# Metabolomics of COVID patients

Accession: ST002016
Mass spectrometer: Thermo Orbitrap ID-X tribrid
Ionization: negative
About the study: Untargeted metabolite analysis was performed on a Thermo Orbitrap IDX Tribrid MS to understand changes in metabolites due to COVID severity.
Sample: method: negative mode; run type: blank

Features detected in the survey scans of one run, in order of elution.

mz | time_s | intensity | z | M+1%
104.985 | 799 | 1.9e4 | - | -
379.148 | 799 | 1.9e4 | - | -
392.989 | 799 | 1.4e4 | - | -
256.999 | 800 | 1.9e4 | - | -
376.977 | 800 | 1.8e4 | - | -
185.078 | 800 | 1.4e4 | - | -
428.227 | 800 | 3.4e4 | - | -
392.887 | 800 | 2.2e4 | - | -
453.007 | 800 | 2.2e4 | - | -
349.021 | 800 | 1.6e4 | - | -
335.026 | 800 | 1.6e4 | - | -
140.993 | 800 | 1.6e4 | - | -
446.896 | 800 | 1.7e5 | - | -
148.949 | 800 | 1.2e5 | - | -
250.989 | 800 | 3.8e4 | - | -
397.002 | 800 | 2.5e4 | - | -
258.975 | 800 | 2.1e4 | - | -
197.987 | 800 | 2.1e4 | - | -
248.974 | 800 | 1.7e4 | - | -
349.001 | 800 | 1.7e4 | - | -
117.017 | 800 | 1.6e4 | - | -
426.992 | 800 | 1.5e4 | - | -
224.993 | 800 | 1.5e4 | - | -
451.009 | 800 | 1.5e4 | - | -
394.986 | 800 | 1.5e4 | - | -
490.984 | 800 | 1.4e4 | - | -
321.203 | 800 | 1.4e4 | - | -
343.011 | 801 | 1.8e4 | - | -
485.014 | 801 | 1.7e4 | - | -
288.985 | 801 | 1.4e4 | - | -
324.983 | 801 | 1.4e4 | - | -
174.956 | 801 | 3.1e4 | - | -
318.995 | 801 | 2.4e4 | - | -
285.010 | 801 | 2.2e4 | - | -
427.011 | 801 | 2.1e4 | - | -
116.927 | 801 | 1.9e4 | - | -
103.038 | 801 | 1.9e4 | - | -
273.954 | 801 | 1.6e4 | - | -
243.000 | 801 | 1.6e4 | - | -
425.904 | 801 | 1.6e4 | - | -
386.998 | 801 | 1.5e4 | - | -
159.004 | 801 | 1.5e4 | - | -
403.188 | 801 | 1.4e4 | - | -
200.876 | 801 | 1.4e4 | - | -
213.011 | 802 | 2.1e5 | 1 | 9
363.934 | 802 | 2.1e4 | - | -
426.899 | 802 | 1.6e4 | - | -
510.194 | 802 | 1.6e4 | - | -
529.019 | 802 | 1.5e4 | - | -
146.920 | 802 | 2.1e5 | - | -
102.955 | 802 | 3.7e4 | - | -
232.999 | 802 | 3.2e4 | - | -
403.012 | 802 | 2.2e4 | - | -
513.025 | 802 | 1.4e4 | - | -
291.001 | 802 | 8.8e4 | - | -
317.117 | 802 | 1.7e4 | - | -
499.009 | 802 | 1.6e4 | - | -
386.981 | 802 | 1.6e4 | - | -
268.999 | 802 | 1.5e4 | - | -
263.005 | 803 | 2.1e4 | - | -
219.946 | 803 | 1.9e4 | - | -
201.072 | 803 | 1.6e4 | - | -
249.010 | 803 | 1.7e4 | - | -
298.986 | 803 | 1.5e4 | - | -
284.925 | 803 | 1.5e4 | - | -
180.985 | 804 | 4.5e4 | - | -
477.007 | 804 | 1.8e4 | - | -
372.982 | 804 | 1.8e4 | - | -
260.990 | 804 | 1.7e4 | - | -
467.023 | 804 | 1.7e4 | - | -
132.865 | 804 | 1.7e4 | - | -
217.103 | 804 | 1.6e4 | - | -
325.899 | 804 | 1.6e4 | - | -
329.015 | 804 | 1.5e4 | - | -
259.014 | 804 | 1.5e4 | - | -
569.011 | 804 | 1.5e4 | - | -
142.979 | 804 | 1.5e4 | - | -
376.886 | 804 | 1.4e4 | - | -
497.013 | 804 | 2.1e4 | - | -
212.993 | 804 | 1.8e4 | - | -
381.008 | 804 | 1.7e4 | - | -
339.000 | 805 | 2.8e4 | - | -
398.877 | 805 | 1.5e4 | - | -
375.157 | 805 | 1.4e4 | - | -
326.180 | 805 | 7.3e4 | - | -
450.992 | 805 | 3.0e4 | - | -
470.998 | 805 | 2.0e4 | - | -
484.994 | 805 | 1.9e4 | - | -
130.938 | 805 | 1.9e4 | - | -
465.296 | 805 | 1.8e4 | - | -
345.007 | 805 | 1.5e4 | - | -
253.913 | 805 | 1.4e4 | - | -
465.044 | 805 | 1.4e4 | - | -
146.920 | 806 | 2.4e5 | - | -
244.979 | 806 | 4.5e4 | - | -
412.995 | 806 | 2.1e4 | - | -
306.994 | 806 | 1.9e4 | - | -
330.994 | 806 | 1.5e4 | - | -
110.973 | 806 | 1.5e4 | - | -
483.034 | 806 | 2.3e4 | - | -
450.834 | 806 | 1.8e4 | - | -
321.010 | 806 | 1.5e4 | - | -
453.277 | 806 | 1.4e4 | - | -
479.003 | 806 | 1.4e4 | - | -
463.011 | 806 | 1.3e4 | - | -
216.984 | 807 | 4.4e4 | - | -
248.974 | 807 | 2.3e4 | - | -
286.990 | 807 | 1.6e4 | - | -
485.013 | 807 | 1.5e4 | - | -
218.984 | 807 | 3.2e4 | - | -
445.001 | 807 | 2.1e4 | - | -
231.082 | 808 | 1.9e4 | - | -
386.981 | 808 | 1.6e4 | - | -
269.206 | 808 | 1.4e4 | - | -
243.082 | 808 | 1.4e4 | - | -
227.007 | 808 | 1.4e4 | - | -
236.994 | 808 | 1.7e4 | - | -
397.197 | 808 | 1.4e4 | - | -
419.004 | 809 | 1.7e4 | - | -
330.892 | 809 | 1.6e4 | - | -
212.993 | 809 | 1.6e4 | - | -
358.913 | 809 | 1.4e4 | - | -
404.920 | 809 | 1.4e4 | - | -
432.982 | 809 | 1.4e4 | - | -
467.023 | 809 | 1.4e4 | - | -
319.011 | 809 | 1.9e4 | - | -
366.992 | 809 | 1.7e4 | - | -
416.988 | 809 | 1.5e4 | - | -
268.862 | 809 | 1.4e4 | - | -
461.013 | 809 | 1.4e4 | - | -
178.989 | 810 | 2.6e4 | - | -
481.019 | 810 | 1.9e4 | - | -
150.931 | 810 | 1.5e4 | - | -
256.979 | 810 | 2.1e4 | - | -
144.989 | 810 | 2.0e4 | - | -
551.021 | 810 | 1.6e4 | - | -
262.912 | 810 | 1.5e4 | - | -
304.980 | 810 | 1.4e4 | - | -
529.019 | 810 | 1.4e4 | - | -
94.993 | 811 | 1.8e4 | - | -
431.005 | 811 | 1.3e4 | - | -
474.276 | 812 | 2.2e4 | - | -
256.999 | 812 | 1.8e4 | - | -
110.973 | 812 | 1.7e4 | - | -
290.981 | 812 | 1.6e4 | - | -
232.909 | 812 | 1.5e4 | - | -
148.949 | 812 | 1.1e5 | - | -
340.996 | 812 | 7.4e4 | - | -
387.017 | 812 | 4.8e4 | - | -
560.874 | 812 | 2.6e4 | - | -
381.007 | 812 | 1.7e4 | - | -
425.903 | 812 | 1.6e4 | - | -
298.150 | 812 | 1.5e4 | - | -
618.838 | 812 | 1.5e4 | - | -
232.930 | 812 | 1.5e4 | - | -
426.991 | 812 | 1.4e4 | - | -
477.007 | 812 | 1.4e4 | - | -
262.989 | 813 | 3.2e4 | - | -
343.011 | 813 | 1.9e4 | - | -
114.987 | 813 | 1.7e4 | - | -
461.013 | 813 | 1.5e4 | - | -
248.990 | 813 | 4.8e4 | - | -
268.996 | 813 | 3.0e4 | - | -
161.890 | 813 | 3.0e4 | - | -
244.999 | 813 | 2.2e4 | - | -
392.886 | 813 | 1.7e4 | - | -
358.913 | 813 | 1.5e4 | - | -
289.004 | 813 | 1.5e4 | - | -
380.914 | 813 | 2.3e4 | - | -
284.925 | 813 | 2.1e4 | - | -
398.878 | 813 | 1.6e4 | - | -
277.138 | 813 | 1.6e4 | - | -
307.011 | 813 | 1.5e4 | - | -
412.996 | 814 | 1.7e4 | - | -
397.197 | 814 | 1.6e4 | - | -
280.996 | 814 | 2.8e4 | - | -
301.004 | 814 | 2.3e4 | - | -
118.990 | 814 | 1.5e4 | - | -
136.907 | 814 | 1.4e4 | - | -
273.954 | 814 | 1.4e4 | - | -
268.948 | 814 | 1.3e4 | - | -
146.920 | 815 | 2.5e5 | - | -
215.088 | 815 | 4.0e4 | - | -
262.989 | 815 | 2.4e4 | - | -
273.011 | 815 | 7.0e4 | - | -
252.985 | 815 | 3.6e4 | - | -
460.847 | 815 | 2.1e4 | - | -
321.010 | 815 | 2.0e4 | - | -
379.011 | 815 | 1.7e4 | - | -
479.003 | 815 | 1.6e4 | - | -
324.984 | 815 | 1.6e4 | - | -
354.975 | 815 | 1.5e4 | - | -
265.142 | 816 | 1.8e5 | - | -
416.988 | 816 | 1.9e4 | - | -
295.947 | 816 | 1.9e4 | - | -
374.998 | 816 | 1.8e4 | - | -
349.021 | 816 | 1.7e4 | - | -
426.899 | 816 | 1.5e4 | - | -
212.993 | 816 | 1.5e4 | - | -
117.017 | 816 | 1.4e4 | - | -
